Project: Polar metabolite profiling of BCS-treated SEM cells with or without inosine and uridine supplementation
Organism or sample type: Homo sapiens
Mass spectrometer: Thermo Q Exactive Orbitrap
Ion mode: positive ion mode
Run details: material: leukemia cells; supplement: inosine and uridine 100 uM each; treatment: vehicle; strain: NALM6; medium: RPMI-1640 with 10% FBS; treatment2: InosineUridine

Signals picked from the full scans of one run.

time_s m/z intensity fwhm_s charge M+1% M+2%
266 103.751 7.6e4 21 - - -
267 716.433 3.3e5 17 1 27 -
267 584.858 2.4e5 9 2 38 -
267 414.242 1.4e5 20 - - -
267 548.503 9.3e4 16 - - -
268 142.050 2.7e5 33 - - -
268 562.845 1.7e5 16 - - -
268 241.170 1.1e5 20 - - -
268 128.107 1.0e5 26 - - -
268 155.045 8.2e4 11 - - -
268 537.192 7.7e4 8 - - -
269 414.236 3.8e5 26 - - -
269 266.088 2.6e5 30 - - -
269 158.190 2.5e5 38 - - -
269 400.304 7.5e4 15 - - -
271 335.105 1.3e5 15 - - -
271 561.331 1.3e5 16 - - -
271 160.043 1.2e5 16 - - -
271 234.097 1.2e5 26 - - -
271 240.162 1.2e5 10 - - -
271 798.634 8.1e4 8 - - -
272 813.973 7.1e5 74 - - -
272 414.229 7.0e5 30 1 18 -
272 413.968 6.6e5 70 - - -
272 89.995 4.1e5 61 - - -
272 516.302 3.5e5 11 - - -
272 476.306 3.3e5 13 - - -
272 629.385 1.5e5 13 - - -
272 492.985 1.3e5 71 - - -
272 103.039 1.2e5 84 - - -
272 216.196 1.1e5 13 - - -
272 328.110 8.4e4 9 - - -
272 310.310 8.3e4 25 - - -
273 415.972 1.8e5 75 - - -
273 343.295 1.5e5 8 - - -
273 90.547 1.0e5 9 - - -
273 86.060 9.9e4 8 - - -
273 200.184 5.8e4 7 - - -
274 379.972 4.6e5 66 - - -
274 413.960 3.8e5 68 - - -
274 380.964 2.8e5 36 - - -
274 810.006 2.5e5 18 - - -
274 419.000 7.7e4 13 - - -
275 124.039 1.4e5 46 - - -
275 247.088 1.2e5 10 - - -
275 315.174 1.0e5 10 - - -
275 102.091 9.2e4 11 - - -
275 90.219 7.9e4 24 - - -
275 160.097 7.4e4 9 - - -
276 150.104 1.3e5 8 - - -
278 413.781 5.7e5 20 - - -
278 415.037 2.2e5 66 - - -
278 621.439 1.3e5 100 - - -
279 417.997 5.4e5 40 - - -
279 413.773 5.0e5 9 1 19 -
279 103.500 3.7e5 83 - - -
279 414.979 2.9e5 61 - - -
279 395.994 2.0e5 24 - - -
279 150.128 2.0e5 43 - - -
279 180.146 9.6e4 22 - - -
279 362.973 8.1e4 14 - - -
280 89.995 4.0e5 12 - - -
280 413.788 4.0e5 28 - - -
280 123.100 1.5e5 24 - - -
280 144.138 9.5e4 13 - - -
280 133.078 9.0e4 8 - - -
281 808.018 1.1e5 7 - - -
282 430.001 4.9e5 30 - - -
282 431.093 2.3e5 12 - - -
282 343.113 1.2e5 74 - - -
282 163.112 8.2e4 6 - - -
283 275.076 1.8e5 7 - - -
283 355.005 1.7e5 15 - - -
283 271.038 1.4e5 16 - - -
283 413.023 1.3e5 33 - - -
283 314.180 1.2e5 16 - - -
284 415.097 7.7e5 9 1 25 -
284 231.097 4.8e5 25 - - -
284 146.980 3.4e5 88 - - -
284 228.098 3.1e5 8 - - -
284 118.081 2.5e5 26 - - -
284 193.090 2.3e5 28 - - -
284 132.096 2.3e5 24 - - -
284 71.939 2.2e5 12 - - -
284 298.185 2.1e5 7 - - -
284 438.061 2.0e5 7 - - -
284 188.092 1.4e5 8 - - -
284 160.060 1.2e5 10 - - -
284 230.066 1.2e5 9 - - -
284 275.087 1.0e5 7 - - -
284 132.065 7.8e4 7 - - -
284 188.055 7.2e4 16 - - -
286 528.074 8.6e5 39 1 26 -
286 301.048 6.9e5 12 1 12 -
286 225.087 5.2e5 29 - - -
286 535.092 3.8e5 15 - - -
286 91.107 2.0e5 23 - - -
286 173.128 2.0e5 16 - - -
286 273.071 1.7e5 13 - - -
286 206.066 1.7e5 47 - - -
